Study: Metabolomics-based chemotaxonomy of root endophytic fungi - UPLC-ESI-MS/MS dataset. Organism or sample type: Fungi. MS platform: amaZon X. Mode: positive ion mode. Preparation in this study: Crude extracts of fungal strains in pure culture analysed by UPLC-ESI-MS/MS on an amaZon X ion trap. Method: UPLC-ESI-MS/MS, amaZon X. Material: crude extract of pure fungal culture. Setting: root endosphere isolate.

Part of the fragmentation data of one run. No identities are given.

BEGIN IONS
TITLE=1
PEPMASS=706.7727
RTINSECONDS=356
561.308 100
560.321 83
398.330 49
399.331 26
562.351 23
380.346 19
687.074 16
689.171 6
688.206 5
373.014 5
END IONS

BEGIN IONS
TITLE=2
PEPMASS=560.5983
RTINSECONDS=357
398.298 100
399.337 45
489.146 16
499.148 12
541.222 12
543.059 6
400.310 5
490.186 5
END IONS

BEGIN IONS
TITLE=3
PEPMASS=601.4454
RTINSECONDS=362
569.226 100
541.254 62
523.228 29
583.237 27
570.182 26
527.200 24
542.244 24
455.277 17
524.206 14
273.132 14
471.175 14
441.134 13
531.177 13
485.180 13
353.147 12
335.197 9
513.181 8
543.182 8
END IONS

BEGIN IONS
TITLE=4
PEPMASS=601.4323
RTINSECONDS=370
569.236 100
541.218 79
455.236 54
584.139 43
583.259 38
441.198 34
523.262 34
570.214 34
471.212 31
582.193 26
542.235 26
539.221 26
527.208 21
531.167 19
585.159 19
540.213 19
543.223 16
381.255 14
END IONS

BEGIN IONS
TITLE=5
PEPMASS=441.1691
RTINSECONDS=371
421.224 100
423.202 74
422.231 33
405.201 23
403.213 21
424.210 21
395.234 14
425.214 14
327.177 14
393.249 12
281.125 10
387.191 10
411.273 9
311.168 9
406.246 8
309.126 8
299.148 8
404.235 7
END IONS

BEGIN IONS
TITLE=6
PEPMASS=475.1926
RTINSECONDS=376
297.114 100
279.137 82
439.216 59
457.224 59
455.237 34
437.251 27
235.120 26
375.230 20
281.152 20
315.158 20
221.167 19
440.242 19
456.178 18
251.144 17
421.283 17
458.222 16
403.225 14
249.117 14
END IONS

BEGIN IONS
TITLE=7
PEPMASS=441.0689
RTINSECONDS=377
421.253 100
423.259 94
422.241 41
405.237 37
403.196 26
281.142 19
424.226 17
404.228 13
299.152 12
411.269 11
393.208 11
353.159 9
425.191 9
265.123 8
329.181 8
335.146 7
339.198 7
293.180 7
END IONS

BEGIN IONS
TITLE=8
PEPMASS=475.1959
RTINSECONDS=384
457.249 100
455.218 83
439.253 45
456.237 38
437.262 37
333.154 33
458.246 32
421.242 30
419.251 26
297.126 21
438.222 20
279.159 14
299.113 14
459.151 13
281.187 13
315.136 11
317.173 10
441.235 9
END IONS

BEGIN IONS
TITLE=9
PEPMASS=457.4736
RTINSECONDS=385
439.230 100
421.251 72
440.236 37
441.228 34
438.214 31
423.286 30
422.255 23
420.255 20
403.217 19
283.188 17
281.096 14
299.134 13
409.293 13
405.272 12
297.145 11
411.270 9
315.080 8
317.219 8
END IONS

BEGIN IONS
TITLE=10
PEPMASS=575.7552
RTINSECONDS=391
557.289 100
213.158 69
377.257 68
395.285 56
251.142 51
397.262 43
413.263 29
211.132 28
558.193 27
559.217 24
269.190 19
297.153 18
477.037 15
279.188 15
558.401 14
281.216 13
252.185 13
181.109 12
END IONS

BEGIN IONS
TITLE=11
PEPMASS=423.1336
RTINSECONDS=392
405.233 100
403.264 43
387.240 27
406.214 23
281.148 13
404.253 13
377.201 11
263.147 10
283.172 10
385.210 10
317.151 9
335.176 9
267.165 8
353.138 7
319.197 7
213.115 7
265.123 7
307.179 7
END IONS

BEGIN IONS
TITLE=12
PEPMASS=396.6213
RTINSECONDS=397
166.169 100
164.146 83
377.237 81
157.088 62
150.131 61
283.126 58
152.129 46
382.260 40
183.134 38
361.168 37
253.182 36
213.083 36
171.109 34
327.252 33
378.345 31
379.240 30
165.189 30
153.142 26
END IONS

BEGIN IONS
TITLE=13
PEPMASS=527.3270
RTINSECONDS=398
509.309 100
457.230 88
355.105 44
510.275 38
367.160 23
458.208 22
508.094 21
456.109 21
511.200 21
466.299 20
439.197 18
483.106 16
468.111 16
337.151 15
459.217 13
481.242 13
273.028 12
368.235 11
END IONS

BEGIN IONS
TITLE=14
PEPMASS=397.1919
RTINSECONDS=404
377.149 100
359.150 20
297.117 16
379.317 14
378.201 14
253.133 13
380.146 12
349.203 10
342.194 8
337.124 8
279.086 8
367.229 7
263.083 7
383.327 6
381.192 6
157.068 6
159.161 5
361.127 5
END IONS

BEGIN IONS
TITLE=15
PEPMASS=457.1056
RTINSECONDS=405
437.217 100
439.233 82
421.253 44
438.222 36
419.252 32
440.253 21
403.243 16
422.227 12
281.146 11
299.161 9
441.257 8
420.207 8
313.172 8
253.116 7
391.180 7
285.118 7
229.085 6
267.164 6
END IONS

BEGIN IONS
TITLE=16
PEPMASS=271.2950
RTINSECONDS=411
110.995 100
251.032 72
107.043 38
226.096 35
104.928 32
133.120 31
126.060 30
210.964 27
235.240 23
245.084 23
225.100 22
158.987 21
252.110 18
197.022 16
253.061 15
253.232 14
251.238 13
214.053 10
END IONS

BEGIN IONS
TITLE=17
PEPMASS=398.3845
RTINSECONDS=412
379.246 100
381.247 50
361.205 35
363.198 25
283.092 19
285.159 17
309.138 17
253.107 14
380.113 11
343.164 11
263.094 10
281.122 10
157.083 10
255.059 10
284.141 10
155.096 10
279.122 10
286.190 9
END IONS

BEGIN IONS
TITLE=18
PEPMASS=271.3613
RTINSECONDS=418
253.116 100
186.212 53
235.065 46
171.866 45
204.965 30
147.177 21
151.148 18
199.079 18
224.990 18
229.115 17
159.139 16
201.116 15
129.115 13
176.960 13
254.151 12
175.040 10
209.053 10
243.147 9
END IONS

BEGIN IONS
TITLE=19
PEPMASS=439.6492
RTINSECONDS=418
421.246 100
423.260 58
403.201 25
422.214 25
420.248 17
265.170 12
405.324 10
283.116 10
411.295 9
279.103 9
299.123 8
393.234 7
241.153 7
351.091 7
281.103 7
395.199 7
335.158 7
263.132 6
END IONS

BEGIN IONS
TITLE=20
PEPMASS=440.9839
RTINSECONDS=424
421.248 100
423.241 87
405.263 26
422.281 25
403.228 18
424.223 18
297.123 10
406.252 10
281.121 9
315.193 9
283.154 8
351.201 8
299.122 7
265.162 7
393.223 7
385.271 6
335.133 6
255.173 6
END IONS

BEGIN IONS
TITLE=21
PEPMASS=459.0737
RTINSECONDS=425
439.230 100
441.255 91
423.242 50
421.241 46
440.219 46
403.239 25
299.120 23
405.247 22
442.224 21
281.138 15
422.285 15
279.142 14
391.248 13
424.352 13
315.168 13
265.116 12
283.141 12
409.244 10
END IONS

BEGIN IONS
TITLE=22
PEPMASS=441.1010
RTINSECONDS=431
423.231 100
421.202 82
405.269 52
424.236 38
299.130 32
422.258 29
403.200 24
281.153 22
387.266 14
393.238 13
406.195 13
283.177 10
297.126 8
313.195 8
261.153 7
265.198 7
315.193 6
279.116 6
END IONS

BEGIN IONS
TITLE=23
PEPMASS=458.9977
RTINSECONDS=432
439.213 100
441.253 82
299.141 68
421.231 68
423.246 45
440.235 34
442.259 27
405.238 23
422.240 21
281.139 19
315.200 14
283.178 12
317.183 12
387.152 11
279.146 11
395.237 10
300.133 9
403.208 9
END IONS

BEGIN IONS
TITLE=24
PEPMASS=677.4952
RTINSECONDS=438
645.199 100
541.227 60
523.249 56
646.229 39
455.230 28
527.217 27
542.241 23
525.255 19
659.285 18
353.154 17
528.286 13
660.155 13
471.242 12
647.228 11
524.236 10
483.185 10
456.179 9
517.159 9
END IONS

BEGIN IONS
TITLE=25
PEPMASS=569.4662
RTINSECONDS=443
509.278 100
510.229 36
353.182 14
511.262 5
END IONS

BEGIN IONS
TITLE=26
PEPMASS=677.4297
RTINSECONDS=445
541.235 100
645.224 75
646.260 36
660.133 31
527.193 29
659.164 28
539.248 27
523.245 26
658.171 24
455.202 22
542.187 21
517.197 20
540.290 16
561.189 16
563.255 14
573.470 14
524.244 14
544.273 14
END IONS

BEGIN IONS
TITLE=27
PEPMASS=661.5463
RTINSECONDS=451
525.248 100
526.258 27
353.168 14
527.224 5
END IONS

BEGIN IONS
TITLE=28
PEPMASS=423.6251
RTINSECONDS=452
405.232 100
407.255 46
406.243 20
387.241 17
377.278 12
389.218 12
353.184 9
337.209 9
335.244 8
388.227 8
301.182 7
281.172 7
404.216 6
319.198 6
339.202 6
265.168 6
291.179 6
395.293 6
END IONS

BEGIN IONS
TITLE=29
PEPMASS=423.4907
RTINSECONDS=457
405.208 100
407.262 44
406.208 29
387.241 25
353.178 15
377.302 14
281.143 11
335.186 10
389.229 10
404.220 10
245.131 9
354.115 9
395.219 9
379.275 8
283.134 8
337.218 8
293.103 7
265.122 7
END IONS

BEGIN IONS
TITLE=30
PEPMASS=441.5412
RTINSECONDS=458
423.246 100
425.236 63
407.255 44
405.243 39
424.205 28
422.214 21
406.217 15
299.108 11
389.249 10
283.201 9
387.204 9
265.097 8
291.165 7
395.230 7
337.228 7
353.137 7
317.280 7
404.149 7
END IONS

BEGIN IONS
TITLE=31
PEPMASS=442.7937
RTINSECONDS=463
425.260 100
423.265 53
407.265 46
426.264 27
424.269 21
405.253 17
408.308 15
389.294 14
379.265 9
395.264 9
406.264 8
397.298 8
283.163 8
285.165 7
299.139 6
387.253 6
315.156 5
355.236 5
END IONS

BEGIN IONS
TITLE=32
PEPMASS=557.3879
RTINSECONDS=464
389.135 100
539.185 39
538.171 28
390.146 25
540.192 20
497.178 17
496.181 17
457.199 15
498.206 13
541.276 12
479.259 10
395.237 9
494.140 9
510.147 9
515.162 9
458.246 8
495.221 8
371.062 8
END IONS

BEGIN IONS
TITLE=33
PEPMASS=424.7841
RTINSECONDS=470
405.258 100
407.214 92
406.232 30
389.232 22
353.231 15
335.225 15
283.149 14
387.185 14
337.166 13
408.257 12
281.131 12
355.200 11
235.119 10
377.206 9
267.221 9
367.187 8
279.116 8
247.111 8
END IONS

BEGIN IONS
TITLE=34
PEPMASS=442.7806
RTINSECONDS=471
423.259 100
425.241 53
405.216 50
424.264 31
407.252 28
281.129 22
311.156 18
299.158 13
253.170 12
426.232 11
406.217 11
283.206 10
301.126 8
395.168 8
387.291 8
293.135 7
282.154 7
335.142 7
END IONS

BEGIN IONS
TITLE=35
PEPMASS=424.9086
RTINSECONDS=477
407.269 100
405.250 81
389.270 56
406.276 32
408.295 26
377.265 24
387.268 22
283.152 17
263.159 16
309.164 15
379.283 14
281.149 14
335.181 13
341.179 13
353.148 13
371.206 12
390.233 11
195.087 11
END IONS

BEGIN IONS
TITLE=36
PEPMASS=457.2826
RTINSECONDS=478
439.239 100
421.229 44
438.207 24
440.207 24
422.254 18
403.200 18
437.259 15
411.244 12
419.246 12
393.266 10
367.251 10
297.186 9
441.304 9
420.291 8
391.293 7
395.221 7
385.174 7
299.151 6
END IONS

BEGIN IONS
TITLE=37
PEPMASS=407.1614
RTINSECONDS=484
389.263 100
390.260 22
337.175 19
387.207 17
323.162 16
319.180 9
281.156 8
283.136 8
349.169 8
243.080 7
321.181 7
335.133 6
263.102 6
225.129 6
305.157 6
279.083 6
379.258 6
265.234 5
END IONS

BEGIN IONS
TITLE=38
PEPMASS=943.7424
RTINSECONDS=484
483.258 100
481.277 19
484.233 18
482.323 6
END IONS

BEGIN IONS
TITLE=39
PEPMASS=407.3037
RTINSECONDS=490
389.264 100
390.267 24
337.186 20
281.139 16
319.164 15
387.221 15
265.100 11
379.233 11
347.208 9
305.133 9
388.247 9
263.141 8
361.270 8
363.288 8
349.203 8
239.118 7
309.189 7
213.071 7
END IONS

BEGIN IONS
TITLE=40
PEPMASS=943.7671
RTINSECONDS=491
483.250 100
481.310 22
484.244 15
465.277 12
482.294 9
END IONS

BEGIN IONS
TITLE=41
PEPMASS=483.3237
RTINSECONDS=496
465.237 100
423.232 81
405.217 66
467.232 37
395.279 27
466.208 27
424.208 21
265.124 18
387.197 18
463.238 17
377.230 15
406.237 13
447.269 12
441.311 11
449.289 10
335.200 10
291.159 10
279.105 10
END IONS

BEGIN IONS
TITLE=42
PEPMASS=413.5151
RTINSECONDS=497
395.218 100
394.252 62
376.251 28
298.111 19
297.078 15
377.260 12
396.227 11
343.254 9
225.106 9
339.275 8
227.056 8
251.137 8
252.122 7
210.037 7
357.184 6
250.147 6
215.128 6
366.143 6
END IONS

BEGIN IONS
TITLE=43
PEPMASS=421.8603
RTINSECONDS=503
403.224 100
351.171 57
404.207 32
405.228 23
385.253 21
375.208 17
333.155 16
347.211 13
337.164 12
352.220 11
297.189 9
393.218 9
319.215 8
277.146 8
361.193 7
307.222 7
281.138 7
315.148 6
END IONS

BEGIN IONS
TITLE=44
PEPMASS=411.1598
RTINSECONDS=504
393.288 100
391.242 61
311.203 39
251.169 31
375.263 29
297.110 29
394.249 21
269.144 19
392.350 14
376.254 13
309.157 13
325.196 12
349.222 11
225.100 10
281.217 10
267.141 10
365.226 8
307.220 8
END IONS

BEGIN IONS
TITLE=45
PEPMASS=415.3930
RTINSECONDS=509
119.131 100
295.072 29
397.119 14
133.106 14
127.053 10
246.953 10
259.040 9
277.058 8
120.108 7
279.086 5
398.167 4
END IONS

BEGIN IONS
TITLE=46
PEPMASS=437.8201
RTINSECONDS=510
303.105 100
421.226 74
403.170 25
419.179 18
355.118 16
279.099 16
287.195 12
304.085 12
419.331 10
420.216 10
393.231 10
337.095 9
269.113 7
361.022 6
261.157 6
285.148 6
375.233 6
227.039 5
END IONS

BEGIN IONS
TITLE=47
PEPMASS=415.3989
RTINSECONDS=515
119.128 100
295.058 48
397.190 25
277.089 13
127.089 11
133.122 11
396.227 10
259.063 8
395.213 8
247.011 8
279.093 7
115.067 6
295.935 4
199.004 4
151.044 4
145.059 4
END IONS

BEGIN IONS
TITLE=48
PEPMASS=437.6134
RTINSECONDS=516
303.052 100
419.226 87
421.233 72
279.116 46
420.178 39
403.223 32
304.041 25
391.186 20
185.197 16
355.117 15
402.140 15
259.057 14
343.185 13
275.078 12
410.203 12
418.225 12
395.216 12
363.186 12
END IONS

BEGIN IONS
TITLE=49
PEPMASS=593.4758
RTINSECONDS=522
461.203 100
462.210 32
361.168 30
329.179 20
561.241 18
559.208 15
343.138 10
429.222 8
229.029 7
303.140 7
427.206 7
261.104 7
443.222 7
560.216 6
285.090 6
362.199 6
411.231 6
327.212 5
END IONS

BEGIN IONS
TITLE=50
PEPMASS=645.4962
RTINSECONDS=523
509.256 100
510.275 27
353.188 14
508.238 14
626.218 6
627.164 4
628.290 4
END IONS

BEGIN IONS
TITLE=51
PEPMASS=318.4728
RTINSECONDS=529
300.301 100
282.293 54
301.241 18
283.241 13
265.245 9
270.227 6
252.182 4
END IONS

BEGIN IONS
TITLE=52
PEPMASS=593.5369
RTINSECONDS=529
461.202 100
559.234 65
561.147 45
427.234 41
462.214 35
361.135 31
343.151 24
562.180 21
509.309 20
303.075 20
527.211 19
329.182 19
429.168 19
259.109 18
426.188 17
560.136 17
512.248 17
359.145 15
END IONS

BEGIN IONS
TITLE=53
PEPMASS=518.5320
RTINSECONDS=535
184.053 100
500.271 75
501.264 23
185.114 7
502.282 4
END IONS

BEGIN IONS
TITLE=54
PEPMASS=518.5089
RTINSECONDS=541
500.275 100
184.070 57
501.283 31
END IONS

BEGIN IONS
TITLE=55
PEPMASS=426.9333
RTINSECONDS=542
407.262 100
409.275 96
408.261 36
283.150 24
410.248 23
391.264 20
389.257 18
267.191 15
245.151 12
284.168 9
265.138 8
337.147 8
255.152 7
269.208 7
379.299 7
251.194 6
285.182 6
311.167 6
END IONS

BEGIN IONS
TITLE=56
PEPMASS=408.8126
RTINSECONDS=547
391.231 100
267.147 59
389.285 59
337.253 36
390.231 26
363.192 25
309.216 22
283.112 22
323.177 19
265.177 18
339.186 17
231.120 17
291.135 16
268.173 16
281.134 15
311.133 14
307.142 14
392.197 14
END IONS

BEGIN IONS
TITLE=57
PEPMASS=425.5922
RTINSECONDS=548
407.267 100
409.258 38
391.268 34
408.293 24
406.239 18
283.113 17
245.151 14
337.227 11
311.172 9
267.123 9
379.307 8
355.149 8
265.152 7
389.186 7
285.168 7
295.121 6
284.144 6
339.104 5
END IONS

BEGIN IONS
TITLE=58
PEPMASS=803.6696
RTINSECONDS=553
575.249 100
389.151 94
743.360 80
576.247 28
744.338 27
390.163 20
641.334 12
699.353 10
437.267 10
745.392 9
577.262 6
617.217 4
783.275 4
700.479 4
END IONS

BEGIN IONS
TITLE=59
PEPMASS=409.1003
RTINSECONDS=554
391.238 100
321.173 42
379.238 31
392.225 23
339.193 20
380.244 14
265.138 12
307.160 12
267.137 11
281.138 11
295.140 11
251.108 11
322.162 10
389.210 10
269.111 9
283.144 9
373.271 9
239.130 8
END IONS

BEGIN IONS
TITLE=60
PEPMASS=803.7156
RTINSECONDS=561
389.174 100
743.361 71
575.238 55
744.343 28
576.223 21
390.169 17
699.399 16
641.348 7
745.336 4
700.381 4
END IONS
